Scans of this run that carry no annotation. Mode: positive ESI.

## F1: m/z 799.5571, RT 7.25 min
Mass	788.6135	184.0722	751.5217	789.6181	627.5286	185.0751	605.5472
Intensity	999	295	124	118	69	40	23

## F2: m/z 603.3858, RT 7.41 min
Mass	279.1018	585.5620	370.3482
Intensity	999	724	431

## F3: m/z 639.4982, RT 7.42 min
Mass	639.4957	622.3168	510.1866	566.2464	454.1266	370.3546	509.1833	369.3483	534.5234	223.0513	565.2441	383.3340	370.3699	336.1761
Intensity	999	244	45	45	27	22	20	19	11	11	8	8	8	7

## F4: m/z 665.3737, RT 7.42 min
Mass	623.3254	665.3667	567.2610	605.3166	215.1439	271.2058	417.1585	315.1385	335.1764	511.1994	361.0967	648.5619	279.1180	630.5150
Intensity	999	531	409	355	109	69	60	56	53	53	51	46	45	41

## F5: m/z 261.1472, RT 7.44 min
Mass	159.0004	98.9823	160.0004	201.0228	98.9738
Intensity	999	764	572	321	281

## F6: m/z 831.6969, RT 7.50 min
Mass	831.6934	773.6499	184.0728	465.3451
Intensity	999	354	214	26

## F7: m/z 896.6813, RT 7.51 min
Mass	838.6307	896.6683	184.0733	836.6104
Intensity	999	434	64	30

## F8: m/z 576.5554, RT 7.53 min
Mass	576.5495	195.1226	133.0861	280.1609	377.3238	89.0607	279.1570	149.0222	207.0941	205.0826	391.3450	281.1628	177.1119	150.0270
Intensity	999	163	31	25	24	18	16	16	15	15	14	12	12	12

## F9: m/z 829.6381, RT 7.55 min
Mass	184.0728	770.4833	646.4854	822.6498	821.6547	771.6072	811.6791
Intensity	999	141	113	82	46	45	38

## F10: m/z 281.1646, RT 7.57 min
Mass	151.0284	150.0266	149.0234	281.1645	207.0911	206.0906	205.0847	121.0293	122.0319	123.0326
Intensity	999	760	507	248	159	73	46	41	32	22

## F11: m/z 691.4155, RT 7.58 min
Mass	413.2651	691.4137	301.1401
Intensity	999	344	321

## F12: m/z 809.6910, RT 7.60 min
Mass	791.6572	750.5721	629.6033	626.5796	611.5928	264.2680	647.6170	628.5989	265.2711	626.5153	262.2535	184.0723	263.2559
Intensity	999	421	387	148	106	83	62	59	52	50	36	33	21

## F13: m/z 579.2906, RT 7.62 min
Mass	301.1409	579.2927
Intensity	999	252

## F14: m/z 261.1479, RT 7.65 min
Mass	159.9990	98.9793	98.9727	141.0025	160.0361
Intensity	999	873	337	313	222

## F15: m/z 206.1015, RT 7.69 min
Mass	150.0312	171.1036	149.0230	104.9969	189.1048	189.0854	153.0533	115.0787
Intensity	999	474	415	209	187	62	56	49

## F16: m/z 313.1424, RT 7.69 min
Mass	149.0219	91.0544	205.0860	313.1413	239.0754	212.1258	295.2580	271.1667	81.0704
Intensity	999	679	266	260	84	70	62	60	44

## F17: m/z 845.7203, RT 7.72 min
Mass	787.6693	845.7224	184.0732
Intensity	999	218	152

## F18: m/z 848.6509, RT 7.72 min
Mass	848.6601	790.6338	184.0733	789.6674
Intensity	999	899	138	23

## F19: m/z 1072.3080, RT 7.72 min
Mass	1072.3070	371.1016	355.0692	445.1147	1037.2976	1037.2490	429.0927	503.1047	281.0542	519.1382	429.0721	503.1302	341.0281	297.0868
Intensity	999	155	144	110	85	58	49	43	37	33	26	24	23	17

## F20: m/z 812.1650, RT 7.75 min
Mass	809.6480	810.6585	787.6676	788.6711	184.0731	812.1682	753.5502	752.5843	629.5534	628.5884	750.5730	776.5901	751.5726	626.5809
Intensity	999	881	737	580	523	519	454	405	211	200	155	145	144	119

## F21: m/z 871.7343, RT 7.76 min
Mass	813.6848	871.7373	184.0728
Intensity	999	183	133

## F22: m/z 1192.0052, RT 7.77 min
Mass	787.6656	809.6526	788.6756	750.5708	184.0717	810.6370	810.6663	836.6538	807.1503	813.7068	814.6762	626.5786
Intensity	999	611	121	87	71	64	40	37	35	23	23	21

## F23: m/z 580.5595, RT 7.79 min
Mass	562.5552	302.1444	301.1407	580.5556	264.2684	369.3513	544.5448	292.3003	250.2538	282.2798	252.2683	532.5447
Intensity	999	550	538	410	364	132	103	68	64	49	38	27

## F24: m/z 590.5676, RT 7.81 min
Mass	590.5701	195.1223	573.3994	133.0850	310.3072	377.3283	391.3402	89.0599	177.1110	291.2324	151.0961	328.3217	247.2046	430.3712
Intensity	999	160	38	25	21	20	20	19	14	9	8	7	6	6

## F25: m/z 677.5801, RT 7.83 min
Mass	617.1796	677.5828	579.5354	616.1771	59.0629	558.1667
Intensity	999	436	229	76	61	41

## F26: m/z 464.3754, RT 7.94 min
Mass	74.0973	447.1282	431.0932	429.3835	447.1076	301.1443	341.0211	343.0167	171.1294	207.0332	342.9958	165.0363	165.0907	147.0635
Intensity	999	439	412	235	206	197	197	171	167	82	79	73	73	69

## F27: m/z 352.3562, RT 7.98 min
Mass	352.3563	74.0983	279.1635	86.1006	149.0129	335.2568	269.1466	209.0999	119.0910
Intensity	999	429	23	19	18	17	15	13	10

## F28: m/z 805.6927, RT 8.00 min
Mass	805.6884	184.0713	414.2747	413.2626	746.4774	762.5461	186.0777	185.0767	415.2645	801.6919	802.6974	143.1516	664.5712	803.0403
Intensity	999	110	67	47	43	40	33	30	28	28	20	19	17	13

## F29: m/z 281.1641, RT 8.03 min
Mass	151.0286	150.0260	149.0224	281.1640	207.0901	206.0903	122.0311	121.0272	123.0323	205.0845
Intensity	999	854	602	245	156	61	40	40	38	29

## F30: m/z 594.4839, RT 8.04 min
Mass	576.5702	264.2677	369.3508	558.5588	282.2779	236.2353	546.5548	252.2656	577.4574
Intensity	999	437	158	98	65	43	31	31	26

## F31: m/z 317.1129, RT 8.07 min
Mass	317.1156	256.9636	282.2490	300.2628	210.9927	102.0951	132.0648	88.1105	300.1332	300.1870	254.9816	146.0838	275.1849	128.9525
Intensity	999	138	75	52	50	43	34	33	26	26	24	18	16	11

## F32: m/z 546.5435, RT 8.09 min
Mass	546.5455	151.0957	333.2990	89.0625	347.3145	529.3697	133.0842	428.3679	488.4239	317.2394	529.5183	167.9953
Intensity	999	320	47	42	31	28	22	22	12	9	8	7

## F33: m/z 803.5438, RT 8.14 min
Mass	413.2654	184.0726	803.5363	185.0754	743.4630
Intensity	999	989	591	99	45

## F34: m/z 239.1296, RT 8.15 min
Mass	163.0735	105.0357	197.0934	221.1641	77.0407	127.0777	221.1421	80.9506	59.0510	197.1121	152.0797	89.1115	222.1570	128.0349
Intensity	999	570	438	165	159	125	124	100	85	78	69	52	41	31

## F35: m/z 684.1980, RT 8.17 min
Mass	684.2019	429.0894	341.0186	355.0710	221.0833	616.1842	643.2916	281.0539	638.1528	207.0319	267.0010	295.1025	445.1212	666.6407
Intensity	999	197	113	101	38	34	30	21	20	16	15	11	11	10

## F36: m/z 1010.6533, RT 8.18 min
Mass	1010.6607	950.6333	838.6921	602.5817	620.5787	620.6062	837.6705	620.5406	413.2597	838.6548	837.6911	330.2803	954.5833	979.6408
Intensity	999	173	61	47	27	25	24	23	15	14	13	12	11	9

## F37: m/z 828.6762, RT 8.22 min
Mass	828.6797	184.0733	816.7046	818.7042	817.7098	645.4814	815.6974	769.4677	648.6382	630.6143	810.6608	779.6121	769.4999	810.7122
Intensity	999	114	45	44	39	28	23	22	14	13	12	12	12	10

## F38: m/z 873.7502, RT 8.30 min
Mass	815.6976	786.6005	184.0730	813.5609	786.5522	268.9764	595.4811	645.6136	837.6859	813.6104
Intensity	999	340	185	53	51	43	43	37	26	25

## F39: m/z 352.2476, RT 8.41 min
Mass	74.0978	352.2476	279.0948	335.2411
Intensity	999	515	30	21

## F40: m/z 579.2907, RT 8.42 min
Mass	301.1408	579.2916
Intensity	999	194

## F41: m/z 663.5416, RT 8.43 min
Mass	607.3873	495.2654	551.3289	439.2061	383.1440	59.0620	369.3489
Intensity	999	760	747	180	63	36	29

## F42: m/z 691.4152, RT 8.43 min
Mass	413.2660	691.4149	301.1405
Intensity	999	375	318

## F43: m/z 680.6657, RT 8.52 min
Mass	680.6651	663.4530	59.0627	607.3922	551.3268	604.6016	495.2645	622.6134	678.4938	662.6444	264.2699	439.1998
Intensity	999	275	145	71	53	44	40	12	12	12	11	10

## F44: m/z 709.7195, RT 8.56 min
Mass	709.7153	88.1122	604.5966	622.6084	264.2678	586.5865	707.4446	594.5129
Intensity	999	239	137	51	20	19	6	5

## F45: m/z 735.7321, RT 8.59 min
Mass	735.7272	88.1131	630.6223	648.6232	610.2557	727.5594	351.2295	184.0741	727.5994	653.5178	653.5646	676.1289	617.1894	370.3531
Intensity	999	165	144	86	43	32	28	24	23	22	22	17	16	13

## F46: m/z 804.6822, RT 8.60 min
Mass	804.6811	414.2691	413.2666	745.4739	184.0743	703.5582	744.4733	621.4908	369.3562	703.5938	219.1725
Intensity	999	828	771	120	109	72	71	56	51	35	17

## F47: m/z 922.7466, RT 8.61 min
Mass	922.7501	644.5936	301.1416	644.2907	835.6108	835.5826	703.5951	878.4673
Intensity	999	841	37	35	32	32	26	26

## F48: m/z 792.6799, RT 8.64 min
Mass	792.6758	310.3095	385.2754	493.3889	88.1133	774.5673	603.5246	577.5256	775.6605	607.5720	519.4033	491.3766	641.5502	519.4237
Intensity	999	339	227	103	62	49	46	45	37	31	30	28	24	23

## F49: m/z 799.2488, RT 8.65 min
Mass	799.2460	391.2824	392.2852	149.0222	59.0619	521.4864	184.0701	167.0338	279.1547	280.1660	687.4969	737.4644	737.4250	150.0263
Intensity	999	282	282	78	60	35	34	33	33	22	21	17	16	13

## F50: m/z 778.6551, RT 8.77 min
Mass	778.6566	743.6208	473.3293	761.6331	221.0483	725.6081	491.3420	461.2985	760.7430	237.0412	637.5605	579.5314	489.3252	713.5770
Intensity	999	607	130	112	93	60	36	33	33	32	30	25	24	19

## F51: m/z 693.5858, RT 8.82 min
Mass	693.5926	414.2690	415.2730	413.2642	302.1435	301.1371	303.1489	635.5464	635.5212	59.0630	578.5254	415.3081	635.5694	633.1866
Intensity	999	635	617	368	231	213	101	95	70	39	35	27	24	21

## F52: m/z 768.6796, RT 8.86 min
Mass	768.6741	495.4071	467.3712	579.5334	88.1124	627.5358	361.2856	184.0714	282.2817
Intensity	999	168	165	158	37	27	7	7	7

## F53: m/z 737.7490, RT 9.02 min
Mass	737.7453	88.1126	632.6296	650.6365	579.5325	702.5848	720.5146	264.2694	702.5593	720.5964	432.2814	614.6104	431.2715	59.0637
Intensity	999	168	117	44	35	31	24	22	20	18	14	13	9	9

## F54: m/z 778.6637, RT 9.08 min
Mass	778.6552	743.6203	473.3282	761.6324	221.0469	617.1816	725.6130	491.3370	461.2869	237.0419	489.3247	731.5836	710.3862	479.3075
Intensity	999	883	226	160	123	74	71	60	50	35	33	29	27	23

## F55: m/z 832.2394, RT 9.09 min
Mass	832.2396	355.0682	773.5086	281.0497	649.5131	429.0919	221.0848	184.0736	577.1324	503.1076	341.0206	415.0343	295.1031	503.1239
Intensity	999	150	59	45	43	26	25	20	20	19	18	16	8	7

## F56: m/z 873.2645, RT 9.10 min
Mass	873.2703	786.5988	184.0738	59.0624	268.9750	813.4091	815.6529
Intensity	999	575	42	35	18	15	13

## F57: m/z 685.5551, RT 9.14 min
Mass	468.4110	440.3798	467.4085	439.3775	317.2083	496.4437	369.3511	412.3467	411.3459	495.4394	639.1597	617.1699	617.1974	183.1751
Intensity	999	555	411	298	141	136	109	79	75	43	37	33	32	30

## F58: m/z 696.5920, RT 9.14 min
Mass	369.3495	581.5418	678.6749	370.3517	293.2126	311.2251	579.5383	679.5676	636.1657	325.3112	660.6698	297.2762	243.2080	580.5364
Intensity	999	961	528	164	117	110	102	70	58	47	45	37	32	32

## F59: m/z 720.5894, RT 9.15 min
Mass	720.5830	369.3510	579.5350	703.5710	617.1750	616.1734	335.2182	660.1312	317.2054	618.1790	685.5499	616.1462	313.1367	685.5801
Intensity	999	569	288	87	61	60	48	48	47	45	35	33	30	27

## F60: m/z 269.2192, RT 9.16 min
Mass	166.9510	104.9923	186.9969	194.9572	164.9519	167.9597	251.9675	93.0720	251.1995	184.9627	199.1330	252.1867	213.1618	143.1534
Intensity	999	140	136	120	90	85	84	83	76	68	64	64	63	47

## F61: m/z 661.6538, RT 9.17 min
Mass	626.6136	301.1401	383.1396	346.3360	360.3510	644.6163	643.5992	337.2751	644.6413
Intensity	999	291	91	80	52	44	30	26	21

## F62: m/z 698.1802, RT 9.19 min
Mass	638.1559	698.1790	594.1685	656.1688	521.1401	369.3493
Intensity	999	669	186	136	99	58

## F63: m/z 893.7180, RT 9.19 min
Mass	893.7142	858.7042	806.5689	828.6535	876.7186	616.1674	828.6901	575.3795	835.6052	808.5949	184.0719	735.5621	576.3741	833.5483
Intensity	999	110	94	64	31	20	17	14	14	13	10	9	9	8

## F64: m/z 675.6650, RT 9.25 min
Mass	640.6282	360.3525	675.6661	658.6399
Intensity	999	306	126	44

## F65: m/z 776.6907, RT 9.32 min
Mass	776.6841	640.6266	675.6630	759.7198	88.1128	360.3491	658.6445	119.0267	118.0850	680.6259	102.0895	758.5485	385.2681	716.5712
Intensity	999	612	242	124	91	61	54	53	21	21	20	19	18	17

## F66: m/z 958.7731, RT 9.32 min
Mass	680.6195	958.7717	301.1406
Intensity	999	304	276

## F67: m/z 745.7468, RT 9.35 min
Mass	88.1128	59.0629	88.0769	680.6217	687.5569	370.3472	184.0826	604.5553	685.6110	685.6368
Intensity	999	130	101	85	82	51	36	29	23	23

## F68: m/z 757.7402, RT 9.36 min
Mass	697.5897	757.7490	100.1114	338.2426	337.2386	696.5866	184.0725	740.5231	367.2491	637.5521	755.1860	370.3611	367.2322	360.3614
Intensity	999	720	293	255	182	80	64	47	45	44	34	28	24	23

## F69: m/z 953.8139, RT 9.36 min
Mass	640.6282	675.6644	279.1592	658.6427	205.0847	360.3519	846.5592	876.6013	936.7678	893.5583	680.6107	149.0236	936.6747	578.5247
Intensity	999	726	479	127	74	55	54	43	40	39	38	35	29	28

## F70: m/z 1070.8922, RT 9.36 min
Mass	1070.8906	680.6204	413.2673
Intensity	999	709	620

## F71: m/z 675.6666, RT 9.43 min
Mass	640.6282	675.6655	360.3520	616.1746	658.6400
Intensity	999	146	139	30	28

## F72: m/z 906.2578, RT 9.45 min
Mass	906.2523	429.0866	355.0694	818.8074	281.0515	341.0174	221.0844	503.1079	295.1010	800.7914	819.8033	562.5712	415.0296	846.5516
Intensity	999	127	76	49	25	25	22	14	10	10	9	9	9	8

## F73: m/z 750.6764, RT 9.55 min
Mass	750.6730	88.1124	715.5794	733.7764	479.4045	617.1638	493.4300	617.1905
Intensity	999	227	20	18	13	10	8	8

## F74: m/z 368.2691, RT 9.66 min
Mass	88.1129	368.2678	89.1154	90.1201	266.9792	199.9654	323.3246	145.0990	351.2007	164.9531	323.3007
Intensity	999	586	496	70	62	33	30	28	25	23	22

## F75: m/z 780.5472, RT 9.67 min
Mass	780.5494	745.6198	721.4761	597.4843	475.3262	727.6103	763.6276	744.4700	474.3247	763.6592	223.0472	575.5015	463.2940	493.3452
Intensity	999	261	96	66	45	32	30	24	20	18	17	16	15	12

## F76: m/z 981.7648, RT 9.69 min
Mass	981.7719	921.6887	429.0859	281.0509	429.3734	503.1093	431.0871	355.0699	430.0886	504.1056	341.0175	923.6760	221.0834	356.0705
Intensity	999	61	52	47	46	45	40	40	35	33	28	28	23	22

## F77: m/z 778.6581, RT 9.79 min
Mass	743.6207	473.3272	507.4417	761.6359	221.0472	535.4694	725.6096	521.4560	491.3413	237.0407	519.4406	461.2854	493.4192	533.4507
Intensity	999	246	222	211	136	108	98	93	64	57	50	44	40	39

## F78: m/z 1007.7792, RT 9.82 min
Mass	1007.7827	947.7095	949.7144	990.8526	59.0626	925.7141	963.6898	948.7178	1004.4585	1004.5856	621.4934	922.7469	947.5729
Intensity	999	354	249	88	34	29	12	9	9	8	8	8	7

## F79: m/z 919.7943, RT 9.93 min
Mass	574.4890	573.4856	902.7304	598.4898	600.5051	622.4894	648.5048	624.5042	597.4856	599.5015	621.4860	647.5020	623.5012	311.2424
Intensity	999	676	644	430	372	364	360	298	243	198	176	155	151	103

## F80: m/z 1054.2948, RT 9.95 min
Mass	1054.2963	355.0690	429.0877	503.1076	281.0511	184.0730	1037.2727	221.0837	577.1247	415.0404	341.0183	295.1042	185.0770	369.1186
Intensity	999	107	54	49	41	41	27	24	17	14	13	12	8	7

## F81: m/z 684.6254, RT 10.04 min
Mass	684.6254	369.3513	649.5986	467.4064	649.6493	667.5919	203.1815	387.3745	439.3698	428.3584	666.6129	259.2350	81.0702	147.1158
Intensity	999	662	127	76	69	51	29	28	27	25	25	25	23	23

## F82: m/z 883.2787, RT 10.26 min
Mass	883.2755	578.8156	579.8235	580.8286	610.8760	611.8760	612.8887	877.7220	581.8409	577.8152	613.8924	609.8706	621.5073	581.8108
Intensity	999	179	174	112	86	85	64	34	34	17	16	9	9	8

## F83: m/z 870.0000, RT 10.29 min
Mass	782.5669	599.4891	811.6047	853.7385	575.4911	597.4769	573.4733	573.5006	853.7661	783.5859	782.5330	575.5294	241.2001	184.0632
Intensity	999	769	709	606	597	547	486	447	303	232	232	224	129	127

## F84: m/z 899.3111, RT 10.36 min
Mass	602.5202	882.7601	601.5169	600.5052	599.5016	604.5361	626.5206	603.5328	576.5052	575.5023	625.5172	899.3060	881.7573	864.7491
Intensity	999	981	954	896	819	530	455	442	383	363	346	248	241	141

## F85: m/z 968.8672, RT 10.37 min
Mass	968.8561	88.1129	373.2062	623.4985	625.5223
Intensity	999	128	7	6	5

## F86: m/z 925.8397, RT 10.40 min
Mass	908.7764	652.5366	626.5213	604.5369	578.5203	576.5056	628.5364	625.5178	651.5333	577.5170	575.5023	603.5338	602.5218	627.5340
Intensity	999	652	601	445	435	408	382	330	314	276	266	254	242	192

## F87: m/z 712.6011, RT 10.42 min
Mass	369.3508	712.5961	367.3355	147.1181	243.2086	255.2071	695.5851
Intensity	999	573	181	24	22	22	21

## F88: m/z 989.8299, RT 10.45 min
Mass	989.8265	88.1133	929.7471	931.7623	907.7673	89.1164	621.5004	641.5085	986.2982	647.5295	904.7568	945.7493
Intensity	999	984	288	240	229	225	78	70	70	59	51	34

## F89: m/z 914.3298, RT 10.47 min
Mass	914.3229	610.8715	609.8645	611.8769	612.8837	613.8898	608.8596	911.4047	614.8931
Intensity	999	594	558	499	322	149	74	22	22

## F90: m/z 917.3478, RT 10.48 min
Mass	917.3417	612.8829	613.8890	611.8782	614.8951	914.4177	610.8957	615.8970
Intensity	999	947	748	294	228	51	50	20

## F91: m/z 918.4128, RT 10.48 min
Mass	613.8896	614.8975	612.8836	615.8948	615.5212	611.9106	915.4213
Intensity	999	372	370	92	63	62	51

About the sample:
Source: Mus musculus
Material: plasma
Time: 16 weeks of age
Treatment: high-fat diet plus streptozotocin
Strain: C57BL/6
Dataset: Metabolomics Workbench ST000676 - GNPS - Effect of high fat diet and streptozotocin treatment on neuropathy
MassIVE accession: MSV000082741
